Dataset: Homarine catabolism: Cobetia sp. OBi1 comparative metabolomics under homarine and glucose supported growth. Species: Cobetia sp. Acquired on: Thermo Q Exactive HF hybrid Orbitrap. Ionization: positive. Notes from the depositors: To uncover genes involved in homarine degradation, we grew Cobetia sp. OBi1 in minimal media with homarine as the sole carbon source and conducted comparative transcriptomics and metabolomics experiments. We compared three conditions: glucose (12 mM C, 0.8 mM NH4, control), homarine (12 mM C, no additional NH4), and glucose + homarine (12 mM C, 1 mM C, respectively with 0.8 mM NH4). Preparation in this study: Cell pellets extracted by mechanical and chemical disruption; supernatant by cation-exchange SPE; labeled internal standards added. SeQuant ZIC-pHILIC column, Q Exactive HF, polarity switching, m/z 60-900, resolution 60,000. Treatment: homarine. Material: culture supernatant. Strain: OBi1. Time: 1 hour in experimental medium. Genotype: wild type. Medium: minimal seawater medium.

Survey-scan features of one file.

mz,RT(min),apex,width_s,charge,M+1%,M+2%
178.058,4.38,3.5e4,41,-,-,-
405.135,4.38,3.0e4,22,-,-,-
204.124,4.38,2.9e4,7,-,-,-
213.160,4.38,2.8e4,4,-,-,-
172.133,4.38,2.3e4,34,-,-,-
113.066,4.40,1.9e5,8,-,-,-
112.040,4.40,9.1e4,22,-,-,-
384.157,4.40,5.4e4,30,-,-,-
166.080,4.40,3.3e4,30,-,-,-
97.065,4.40,2.7e4,9,-,-,-
196.081,4.40,2.5e4,20,-,-,-
165.076,4.40,1.8e4,7,-,-,-
99.092,4.41,3.0e4,37,-,-,-
187.051,4.41,2.2e4,8,-,-,-
520.356,4.43,1.2e5,53,-,-,-
181.102,4.43,8.8e4,25,-,-,-
164.054,4.43,5.4e4,28,-,-,-
102.067,4.43,3.2e4,10,-,-,-
148.097,4.43,3.1e4,10,-,-,-
181.015,4.43,2.8e4,11,-,-,-
521.170,4.43,2.5e4,9,-,-,-
186.067,4.45,4.6e4,30,-,-,-
140.107,4.45,3.0e4,37,-,-,-
275.278,4.45,2.6e4,41,-,-,-
203.101,4.45,2.4e4,9,-,-,-
259.148,4.46,8.0e4,33,-,-,-
242.106,4.46,6.7e4,49,-,-,-
362.043,4.46,3.9e4,14,-,-,-
188.128,4.46,3.2e4,46,-,-,-
220.170,4.46,3.1e4,32,-,-,-
70.041,4.46,2.5e4,16,-,-,-
167.093,4.46,2.4e4,15,-,-,-
134.071,4.46,2.1e4,5,-,-,-
130.123,4.46,2.1e4,6,-,-,-
60.058,4.48,6.9e4,23,-,-,-
96.056,4.48,5.9e4,12,-,-,-
120.056,4.48,3.4e4,10,-,-,-
121.029,4.48,2.8e4,15,-,-,-
133.076,4.48,2.6e4,6,-,-,-
127.123,4.48,2.5e4,14,-,-,-
